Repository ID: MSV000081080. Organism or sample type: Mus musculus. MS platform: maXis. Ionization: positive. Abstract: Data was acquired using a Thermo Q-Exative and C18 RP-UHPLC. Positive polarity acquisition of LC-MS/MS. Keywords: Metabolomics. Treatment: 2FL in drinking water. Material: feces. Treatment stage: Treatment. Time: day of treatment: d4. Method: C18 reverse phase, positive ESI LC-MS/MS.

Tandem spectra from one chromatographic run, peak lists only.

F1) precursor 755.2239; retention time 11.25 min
VS [over 60%] at m/z 755.2239.
M [5 to 25%] at m/z 706.1895 / 706.5198 / 706.8584 / 707.1911.
W [up to 5%] at m/z 157.1151 / 175.1485 / 186.1345 / 233.1887 / 351.2458 / 395.7798 / 409.7908 / 419.2850 / 424.2956 / 424.7899 / 438.3027 / 438.8175 / 447.3131 / 453.3137 / 467.3226 / 482.3425 / 511.3577 / 525.3716 / 535.3719 / 561.3929 / 706.6191 / 707.5281 / 707.8485 / 737.5436 / 751.8261 / 753.2932 / 753.5376.

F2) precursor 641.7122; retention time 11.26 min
VS [over 60%] at m/z 641.7136.
M [5 to 25%] at m/z 133.0947 / 158.9770 / 235.0294 / 327.2519 / 344.2306 / 349.2032 / 375.2593 / 395.8054 / 400.2713 / 402.2759 / 409.2802 / 410.2765 / 412.9425 / 437.2211 / 439.3520 / 467.3448 / 468.3294 / 496.3599 / 496.4898 / 508.7013 / 518.0206 / 548.3746 / 557.2649 / 585.6533 / 595.6835 / 596.4990 / 634.9719 / 637.7653 / 638.7949 / 639.4619.

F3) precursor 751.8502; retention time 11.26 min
VS [over 60%] at m/z 706.1867 / 706.5234 / 706.8555.
S [25 to 60%] at m/z 707.1899.
M [5 to 25%] at m/z 117.0987 / 371.2689 / 419.2840 / 424.2958 / 447.3182 / 467.8326 / 482.3430 / 482.8374 / 511.3681 / 525.3828 / 621.4725 / 707.5230 / 709.5104 / 750.2203.
W [up to 5%] at m/z 175.1411 / 215.1582 / 431.3052 / 438.3139 / 438.8133 / 460.3401 / 467.3339 / 496.3602 / 554.4002 / 583.4259 / 598.4443 / 679.5008 / 686.8258 / 698.3515 / 706.6242 / 707.8604 / 737.5391 / 750.3430.

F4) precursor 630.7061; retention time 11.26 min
VS [over 60%] at m/z 630.7039.
M [5 to 25%] at m/z 138.9887 / 146.9174 / 157.1176 / 158.9774 / 190.9074 / 215.1150 / 221.0165 / 290.1748 / 309.8756 / 329.2200 / 366.2450 / 380.2438 / 394.2722 / 396.2722 / 409.2986 / 424.7779 / 433.3044 / 496.3746 / 507.4242 / 525.2034 / 537.3876 / 541.8810 / 555.4127 / 570.3643 / 574.1066 / 597.4121 / 604.1169 / 628.4564 / 628.8950 / 629.1248.

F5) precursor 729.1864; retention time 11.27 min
VS [over 60%] at m/z 706.1860 / 706.5217.
S [25 to 60%] at m/z 706.8559 / 707.1886.
M [5 to 25%] at m/z 707.5300 / 707.8647 / 725.5255 / 726.2031.
W [up to 5%] at m/z 178.9169 / 208.1482 / 344.2379 / 345.2185 / 409.2888 / 425.3051 / 467.3296 / 483.3595 / 519.3516 / 539.3894 / 621.4581 / 670.3113 / 677.9713 / 678.0075 / 678.4993 / 687.1435 / 687.1832 / 687.2581 / 689.5199 / 705.7131 / 706.4169 / 707.3199 / 707.7529 / 711.4973 / 725.8729 / 725.9236 / 726.5331 / 726.8668.

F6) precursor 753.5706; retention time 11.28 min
VS [over 60%] at m/z 706.1870 / 706.5219.
S [25 to 60%] at m/z 706.8571 / 707.1913.
M [5 to 25%] at m/z 233.1859 / 313.2167 / 351.2392 / 366.2449 / 371.2607 / 395.2734 / 402.2845 / 424.2954 / 438.3188 / 447.3235 / 453.3146 / 482.3449 / 496.3495 / 505.3685 / 511.3673 / 511.8756 / 518.3756 / 540.3818 / 621.4539 / 639.4531 / 679.4957 / 707.5204 / 707.8613.
W [up to 5%] at m/z 380.2685 / 438.8138 / 467.3332 / 554.3964.

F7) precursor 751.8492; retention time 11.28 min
VS [over 60%] at m/z 706.1870 / 706.5205 / 706.8535.
S [25 to 60%] at m/z 707.1892.
M [5 to 25%] at m/z 115.0823 / 117.0979 / 172.1173 / 366.2537 / 395.2757 / 409.2858 / 419.2805 / 424.2990 / 424.8002 / 431.8090 / 453.3201 / 467.3349 / 467.8355 / 482.3408 / 496.3553 / 496.8607 / 511.3667 / 540.3963 / 540.8902 / 554.3992 / 651.4684 / 707.5278 / 707.8497 / 737.5441 / 750.2145.
W [up to 5%] at m/z 175.1439 / 373.2748 / 409.7991 / 447.3211 / 541.8961 / 598.4301 / 670.4885.

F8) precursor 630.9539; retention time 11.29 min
VS [over 60%] at m/z 630.9542.
M [5 to 25%] at m/z 158.9772 / 163.0103 / 184.9836 / 295.0956 / 315.2036 / 329.2091 / 351.2407 / 353.2443 / 367.7378 / 373.2134 / 373.2787 / 381.2833 / 409.7877 / 447.3326 / 455.8044 / 505.8445 / 517.1928 / 522.3597 / 524.3654 / 526.3840 / 554.4022 / 571.3993 / 605.1189 / 613.2739 / 614.2490 / 628.4751 / 629.1242 / 629.2838.

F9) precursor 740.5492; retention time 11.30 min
VS [over 60%] at m/z 740.5463.
M [5 to 25%] at m/z 157.1295 / 380.2706 / 720.8658 / 721.1951 / 721.5331.
W [up to 5%] at m/z 118.1026 / 223.8234 / 233.1900 / 357.2462 / 375.2556 / 381.2796 / 438.3173 / 447.3210 / 467.8399 / 498.3476 / 505.3610 / 505.6972 / 576.4305 / 603.4361 / 605.9331 / 621.4607 / 654.3287 / 670.4894 / 682.0203 / 700.0089 / 706.2172 / 707.1420 / 707.2107 / 722.2070 / 736.9542 / 737.2878 / 737.5450 / 738.0340.

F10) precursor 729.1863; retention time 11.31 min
VS [over 60%] at m/z 706.1873 / 706.5237 / 706.8582.
S [25 to 60%] at m/z 707.1898.
M [5 to 25%] at m/z 706.4125 / 707.5223 / 707.8615 / 725.5354 / 725.8652 / 726.2096 / 726.5335.
W [up to 5%] at m/z 117.0948 / 342.2565 / 380.2632 / 438.3105 / 447.3260 / 467.8220 / 495.0114 / 497.3585 / 538.7111 / 576.4001 / 620.4427 / 630.9708 / 679.5061 / 705.3299 / 705.9817 / 706.3007 / 706.6328 / 707.0643 / 707.4747 / 707.6093 / 707.9442 / 708.5338 / 711.2392 / 726.8636 / 727.2134.

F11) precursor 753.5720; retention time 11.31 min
VS [over 60%] at m/z 706.1868 / 706.5242 / 706.8549.
S [25 to 60%] at m/z 707.1909.
M [5 to 25%] at m/z 99.0857 / 186.1321 / 361.2346 / 380.2699 / 395.2815 / 409.2893 / 424.2953 / 431.8025 / 438.3121 / 447.3171 / 453.3178 / 453.8143 / 467.3290 / 482.3394 / 482.8501 / 505.3629 / 511.3607 / 539.8769 / 540.3815 / 554.8971 / 555.3893 / 593.4213 / 598.9298 / 651.4603 / 679.5018 / 706.7616 / 707.5242 / 750.5530 / 751.5599.

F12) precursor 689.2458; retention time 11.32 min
VS [over 60%] at m/z 687.1737 / 689.2468.
S [25 to 60%] at m/z 686.8417 / 687.4997.
M [5 to 25%] at m/z 108.0927 / 117.0979 / 151.0901 / 157.1124 / 215.1374 / 244.1754 / 389.2762 / 409.2785 / 436.6518 / 440.2317 / 440.2915 / 447.3202 / 453.3166 / 465.3167 / 477.9943 / 503.3394 / 525.8826 / 546.7372 / 599.3964 / 621.4490 / 627.4352 / 628.0030 / 650.4697 / 656.2371 / 667.3091 / 668.5370 / 672.9855 / 679.4861 / 685.7479.

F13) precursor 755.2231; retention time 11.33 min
VS [over 60%] at m/z 755.2232.
M [5 to 25%] at m/z 706.5225 / 706.8548.
W [up to 5%] at m/z 117.0972 / 175.1426 / 313.2147 / 366.2509 / 380.2687 / 389.2687 / 395.2706 / 402.7883 / 409.2848 / 424.2981 / 438.3083 / 447.3200 / 453.3203 / 453.8236 / 454.3136 / 482.3409 / 482.8432 / 505.3595 / 511.3621 / 525.8802 / 569.4036 / 621.4514 / 679.4980 / 706.1855 / 707.1843 / 707.5248 / 707.8507 / 737.5457.

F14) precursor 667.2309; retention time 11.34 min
VS [over 60%] at m/z 667.2307.
M [5 to 25%] at m/z 129.0908 / 158.9751 / 201.1407 / 255.0784 / 300.1884 / 330.2086 / 337.2321 / 366.7620 / 367.7487 / 373.2428 / 374.2698 / 381.2518 / 393.2657 / 410.2919 / 431.8084 / 438.3041 / 475.3372 / 512.6809 / 521.3490 / 526.3895 / 551.0118 / 554.9059 / 571.4033 / 610.8729 / 630.1909 / 645.6052 / 652.4779 / 653.4642 / 663.9781 / 664.9990.

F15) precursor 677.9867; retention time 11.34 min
VS [over 60%] at m/z 677.9853.
S [25 to 60%] at m/z 674.9790.
M [5 to 25%] at m/z 117.0973 / 151.1010 / 195.1440 / 197.1207 / 308.2047 / 310.8734 / 347.2316 / 356.9976 / 373.2518 / 395.2837 / 425.2773 / 432.2977 / 436.9627 / 445.9641 / 453.8112 / 494.3341 / 497.8499 / 526.8636 / 533.8778 / 562.3864 / 585.4070 / 590.9081 / 664.4795 / 670.4700 / 674.4551 / 674.5790 / 674.7559 / 675.3239.

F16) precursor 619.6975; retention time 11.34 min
VS [over 60%] at m/z 619.6967.
S [25 to 60%] at m/z 313.7155.
M [5 to 25%] at m/z 90.9809 / 118.0008 / 161.0212 / 193.0501 / 198.1322 / 205.1159 / 207.0337 / 249.1738 / 267.9578 / 269.1828 / 297.2095 / 343.2422 / 352.2208 / 366.2415 / 393.9905 / 402.2658 / 408.2890 / 417.2839 / 423.8109 / 455.8845 / 461.3125 / 540.0341 / 545.8953 / 575.9124 / 583.4194 / 617.4595.

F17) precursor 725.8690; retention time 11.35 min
VS [over 60%] at m/z 725.8695.
S [25 to 60%] at m/z 706.1854 / 706.5216 / 706.8540.
M [5 to 25%] at m/z 380.2601 / 438.3105 / 707.1928.
W [up to 5%] at m/z 117.0974 / 289.0038 / 331.2281 / 371.7742 / 380.7690 / 389.2699 / 409.2885 / 438.8118 / 467.3387 / 467.8372 / 496.3557 / 496.8480 / 612.4415 / 628.4256 / 689.2420 / 700.5138 / 705.9803 / 721.8619 / 722.1945 / 722.2628 / 722.5004 / 722.5487 / 724.1659 / 724.2973.

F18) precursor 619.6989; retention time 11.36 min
VS [over 60%] at m/z 619.6955.
S [25 to 60%] at m/z 525.4078 / 540.0450 / 603.5299.
M [5 to 25%] at m/z 90.9810 / 186.1386 / 237.1620 / 316.1993 / 320.9861 / 373.2706 / 409.2729 / 409.7848 / 438.3048 / 449.9951 / 450.6532 / 476.0166 / 488.3281 / 490.3114 / 496.3540 / 497.3400 / 518.3729 / 526.3606 / 548.3776 / 617.4718.

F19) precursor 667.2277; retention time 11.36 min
VS [over 60%] at m/z 667.2303.
M [5 to 25%] at m/z 108.0883 / 158.9700 / 163.0076 / 179.9926 / 186.1332 / 226.9621 / 330.2339 / 344.2190 / 345.2304 / 354.2646 / 363.2159 / 367.7450 / 439.3054 / 449.9698 / 468.3167 / 490.3466 / 583.9328 / 600.7786 / 614.9177 / 635.4614 / 648.9658 / 649.9618 / 662.4742 / 663.9780.

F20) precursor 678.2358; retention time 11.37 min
VS [over 60%] at m/z 678.2396.
M [5 to 25%] at m/z 115.0864 / 117.1003 / 157.1323 / 271.1664 / 322.1947 / 373.2581 / 424.7773 / 427.1800 / 450.6743 / 459.7980 / 460.3268 / 475.3436 / 482.3309 / 497.6948 / 563.3959 / 577.4137 / 598.4225 / 634.1248 / 641.4598 / 653.1282 / 674.7237 / 675.3952.

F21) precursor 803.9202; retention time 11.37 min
VS [over 60%] at m/z 803.9210.
M [5 to 25%] at m/z 186.1305 / 410.2693 / 453.3100 / 504.3523 / 563.4071 / 584.4248 / 706.2267 / 706.5160 / 740.2183 / 740.5572 / 754.8820 / 754.9572 / 755.2244 / 755.5549 / 755.8970 / 756.2237.
W [up to 5%] at m/z 106.9520 / 352.2470 / 352.7285 / 447.8175 / 468.3221 / 497.3356 / 556.4197 / 671.4966 / 706.1862 / 722.5015 / 725.5405 / 726.2898 / 739.5386 / 755.7003 / 756.5621 / 758.0247 / 758.7747 / 792.1998 / 798.2712.

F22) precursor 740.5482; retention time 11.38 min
VS [over 60%] at m/z 740.5487.
W [up to 5%] at m/z 197.1232 / 351.2382 / 351.7470 / 371.2645 / 380.2647 / 402.2797 / 409.2923 / 409.7939 / 433.2998 / 437.8121 / 438.3138 / 447.3150 / 460.3311 / 467.3341 / 489.3498 / 490.3449 / 491.3498 / 496.3567 / 497.3619 / 518.3774 / 525.8785 / 656.2124 / 665.4733 / 679.4969 / 723.5248 / 737.5612 / 739.0311.

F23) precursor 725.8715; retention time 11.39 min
VS [over 60%] at m/z 725.8716.
M [5 to 25%] at m/z 706.1956 / 706.5263 / 706.8577.
W [up to 5%] at m/z 117.0976 / 157.1369 / 206.1485 / 215.1571 / 322.2177 / 331.2190 / 342.2348 / 343.2506 / 351.2481 / 380.2757 / 389.2733 / 409.7943 / 438.3102 / 438.8152 / 447.3166 / 466.3227 / 467.3414 / 496.3550 / 505.3648 / 524.3643 / 554.4032 / 563.4224 / 621.4573 / 679.4953 / 707.2000 / 707.5148 / 722.4979.

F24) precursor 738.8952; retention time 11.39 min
VS [over 60%] at m/z 117.0981 / 373.2627 / 389.2741 / 402.2834 / 431.8087 / 438.3125 / 460.8258 / 488.3519 / 489.3499 / 518.3630 / 735.8775 / 736.2403 / 736.7732.
S [25 to 60%] at m/z 175.1422 / 179.1292 / 344.2383 / 373.7602 / 375.2545 / 409.2917 / 431.3080 / 433.2964 / 447.3174 / 467.3345 / 489.8498 / 496.3563 / 547.3904 / 605.4440 / 607.4427 / 679.4889 / 736.5324 / 737.0301.

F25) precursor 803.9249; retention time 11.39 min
VS [over 60%] at m/z 803.9243.
M [5 to 25%] at m/z 226.9646 / 439.2942 / 754.8886 / 755.2247 / 755.5521 / 755.8871.
W [up to 5%] at m/z 165.1088 / 172.1249 / 267.1878 / 281.2103 / 381.2552 / 410.2750 / 424.2977 / 438.3117 / 439.8069 / 446.3138 / 487.3458 / 526.3694 / 554.4331 / 555.4024 / 576.4199 / 583.4202 / 591.9233 / 613.4422 / 620.4490 / 706.1865 / 706.5222 / 725.8470 / 725.8867 / 726.1952 / 727.2188 / 739.5401 / 743.1470 / 756.2404 / 756.5817.

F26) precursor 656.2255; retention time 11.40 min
VS [over 60%] at m/z 656.2252.
M [5 to 25%] at m/z 117.1002 / 158.9822 / 216.9854 / 330.7263 / 337.2294 / 371.2655 / 387.7590 / 388.7774 / 410.2955 / 430.2866 / 458.9939 / 466.3230 / 468.3316 / 482.3398 / 504.3619 / 504.8442 / 513.3488 / 521.3719 / 605.4426 / 609.4260 / 620.4472 / 627.4409 / 627.9520 / 640.1983 / 641.8140 / 642.4574 / 652.9687 / 653.4805.

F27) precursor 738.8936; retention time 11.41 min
VS [over 60%] at m/z 380.2677 / 402.7822 / 467.3376 / 736.5300 / 736.7744 / 737.0254.
S [25 to 60%] at m/z 373.2559 / 380.7704 / 402.2802 / 409.2883 / 431.3036 / 433.2974 / 438.3151 / 438.8170 / 460.3247 / 467.8430 / 489.3463 / 491.3469 / 496.3456 / 518.3696 / 525.8774 / 549.3865 / 563.4062 / 576.4196 / 621.4534 / 679.4973 / 723.5189 / 736.1981.

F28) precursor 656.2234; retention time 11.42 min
VS [over 60%] at m/z 656.2205.
M [5 to 25%] at m/z 108.0898 / 334.2052 / 348.9117 / 349.2014 / 368.2407 / 374.2486 / 423.0908 / 424.2830 / 432.2873 / 438.3143 / 489.6688 / 490.8385 / 526.3696 / 570.4117 / 620.4374 / 649.9515 / 652.9960 / 653.0569 / 653.5041 / 653.7938.

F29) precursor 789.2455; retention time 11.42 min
VS [over 60%] at m/z 789.2469.
M [5 to 25%] at m/z 563.4028 / 576.9434 / 725.8557 / 740.2173 / 740.5470 / 740.8777 / 741.2175.
W [up to 5%] at m/z 342.2419 / 359.2444 / 409.2914 / 417.2840 / 429.3003 / 438.8209 / 446.3222 / 446.8125 / 463.3215 / 467.3417 / 475.3479 / 505.3667 / 541.3943 / 565.4030 / 576.4087 / 621.4330 / 648.9585 / 714.2744 / 722.1968 / 725.0364 / 728.1820 / 740.6594 / 741.5432 / 742.5569 / 744.2129 / 758.6102 / 763.8978 / 769.5665.

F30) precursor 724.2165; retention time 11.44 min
VS [over 60%] at m/z 409.2888 / 438.3089 / 467.3332 / 505.3662.
S [25 to 60%] at m/z 117.0960 / 380.2653 / 389.2731 / 438.8094 / 447.3159 / 467.8372 / 496.3575 / 525.3804 / 554.4030 / 563.4042 / 583.4235 / 621.4518 / 679.4959 / 721.1999 / 721.5261 / 722.2050.
M [5 to 25%] at m/z 273.2002 / 313.2149 / 322.2199 / 371.2630 / 409.7932 / 497.3530 / 525.8821 / 554.9038 / 661.9823 / 720.5984 / 721.8736.

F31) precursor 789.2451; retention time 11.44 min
VS [over 60%] at m/z 789.2469.
M [5 to 25%] at m/z 447.3172 / 740.2083 / 740.5428 / 740.8817 / 741.2110 / 741.5512.
W [up to 5%] at m/z 99.0859 / 175.1394 / 335.2269 / 389.2754 / 409.8004 / 431.3042 / 438.3111 / 446.8079 / 453.3035 / 460.3203 / 463.3139 / 477.3283 / 496.3557 / 504.3572 / 504.8628 / 505.3633 / 533.3788 / 563.4051 / 576.9094 / 579.3954 / 634.4796 / 678.4875 / 688.1530 / 688.7740 / 725.5278 / 740.4592 / 740.9679 / 741.5120 / 741.8875.

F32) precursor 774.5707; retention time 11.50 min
VS [over 60%] at m/z 774.5720.
S [25 to 60%] at m/z 725.8718 / 726.2064.
M [5 to 25%] at m/z 482.3385 / 725.5372 / 726.5414 / 726.8696 / 754.8919.
W [up to 5%] at m/z 117.1004 / 158.1184 / 273.2002 / 361.2343 / 380.2649 / 424.2931 / 438.3018 / 447.3243 / 489.3740 / 554.4028 / 679.0848 / 686.4976 / 706.8641 / 723.3791 / 724.7325 / 725.9988 / 726.3700 / 727.2075 / 736.2145 / 739.2708 / 755.2325 / 755.9062 / 758.9455 / 759.2139 / 769.5690 / 769.9109 / 770.9250 / 772.8127.

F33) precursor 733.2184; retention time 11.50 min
VS [over 60%] at m/z 175.1448 / 373.2568 / 380.2694 / 409.2851 / 447.3238 / 460.3208 / 467.3391 / 489.3546 / 491.3476 / 563.4097 / 583.9174.
S [25 to 60%] at m/z 117.0991 / 197.1239 / 206.1520 / 273.2050 / 299.2011 / 351.2434 / 375.2552 / 402.2789 / 431.2981 / 431.8018 / 438.3163 / 460.8286 / 461.3371 / 517.3617 / 525.8973 / 526.3835 / 546.3988 / 547.3946 / 575.4055 / 576.8996 / 582.4227 / 605.4486 / 607.4135 / 634.9418 / 731.2040.

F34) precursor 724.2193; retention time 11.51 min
VS [over 60%] at m/z 186.1336 / 409.2878 / 438.3115 / 447.3185 / 467.3343 / 496.3589 / 505.3634 / 525.3803 / 679.4969.
S [25 to 60%] at m/z 117.0967 / 175.1410 / 313.2154 / 351.2460 / 380.2696 / 380.7684 / 389.2731 / 438.8163 / 439.3138 / 467.8367 / 496.8565 / 525.8818 / 526.3835 / 554.4045 / 554.9084 / 563.4099 / 583.4257 / 612.4478 / 621.4550 / 721.5351.

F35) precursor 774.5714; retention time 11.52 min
VS [over 60%] at m/z 774.5717.
S [25 to 60%] at m/z 725.8697 / 726.2027.
M [5 to 25%] at m/z 496.3629 / 725.5386 / 726.5408 / 726.8760.
W [up to 5%] at m/z 243.1669 / 291.2316 / 350.2431 / 365.2680 / 373.2635 / 380.2595 / 395.2599 / 419.2825 / 440.3069 / 482.8393 / 502.5906 / 511.3666 / 520.8798 / 569.4197 / 597.4269 / 598.9309 / 612.9470 / 651.4708 / 656.2220 / 656.4688 / 666.9909 / 698.2047 / 721.1835 / 727.2087 / 738.8657 / 755.2413 / 772.3698.

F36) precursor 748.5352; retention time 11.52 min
VS [over 60%] at m/z 725.5361 / 725.8690.
S [25 to 60%] at m/z 726.2039 / 726.5336.
M [5 to 25%] at m/z 706.1833 / 725.4650 / 726.8744 / 727.2152 / 744.8825.
W [up to 5%] at m/z 160.1498 / 261.0106 / 329.7109 / 335.2352 / 452.3394 / 524.3975 / 533.0899 / 628.4366 / 634.4463 / 643.9561 / 657.4652 / 681.0655 / 704.5120 / 706.5184 / 706.5661 / 706.8514 / 709.7562 / 714.5255 / 725.1675 / 726.2949 / 727.4460 / 730.8199 / 732.7882 / 745.2205 / 745.5460 / 745.8708 / 746.2245.

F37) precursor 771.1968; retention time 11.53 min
VS [over 60%] at m/z 725.5363 / 725.8710 / 726.2043.
S [25 to 60%] at m/z 726.5413.
M [5 to 25%] at m/z 172.1143 / 337.2246 / 396.2664 / 409.2908 / 409.7984 / 424.2937 / 438.3108 / 458.3208 / 467.8350 / 477.3324 / 482.3466 / 489.3421 / 725.4235 / 725.7361 / 726.8692 / 726.9251 / 768.5637 / 769.6354.
W [up to 5%] at m/z 247.8455 / 395.2660 / 433.3060 / 447.3276 / 467.3311 / 482.9054 / 489.8436 / 540.3898 / 583.4346 / 679.4864 / 726.6266 / 727.2158 / 756.7731 / 769.5711.

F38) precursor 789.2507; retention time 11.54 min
VS [over 60%] at m/z 789.2498.
M [5 to 25%] at m/z 725.5429 / 740.2205 / 740.5453 / 740.8766 / 741.2129.
W [up to 5%] at m/z 101.1011 / 215.1610 / 342.2424 / 373.2565 / 388.2625 / 402.2792 / 445.2983 / 446.3034 / 447.3228 / 453.3231 / 459.2370 / 463.3105 / 467.3329 / 467.8443 / 475.3373 / 496.3518 / 496.3771 / 504.8609 / 525.3805 / 540.4015 / 695.4842 / 725.8694 / 726.1924 / 735.1430 / 735.5304 / 736.3455 / 737.5536 / 784.0177 / 784.6152.

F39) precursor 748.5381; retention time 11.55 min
VS [over 60%] at m/z 725.5386 / 725.8734.
S [25 to 60%] at m/z 726.2065 / 726.5406.
M [5 to 25%] at m/z 714.5179 / 726.4013 / 726.8807 / 727.2070 / 744.5524 / 744.8798 / 745.2155 / 745.5483 / 745.8757 / 746.2148.
W [up to 5%] at m/z 263.0351 / 369.7160 / 380.7681 / 409.7982 / 427.3763 / 438.8196 / 496.8629 / 521.8611 / 560.7348 / 582.7234 / 681.5128 / 703.4935 / 703.9989 / 715.7792 / 720.7682 / 720.8536 / 725.1461 / 726.4528 / 726.6710 / 727.8678 / 746.8536 / 748.5457.

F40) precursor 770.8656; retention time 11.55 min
VS [over 60%] at m/z 725.5412 / 725.8739 / 726.2039.
S [25 to 60%] at m/z 726.5398.
M [5 to 25%] at m/z 87.0494 / 157.1147 / 172.1184 / 395.2755 / 400.2867 / 409.2911 / 467.3354 / 467.8353 / 482.8540 / 487.3593 / 496.3531 / 496.8518 / 511.3741 / 541.3967 / 719.8932 / 726.0916 / 726.8784 / 727.1063 / 737.5468.
W [up to 5%] at m/z 255.1696 / 322.2207 / 424.3033 / 438.3076 / 489.3388 / 593.4161 / 607.4258 / 627.4497 / 634.4704 / 679.5024 / 725.9559 / 726.4530 / 727.2016.
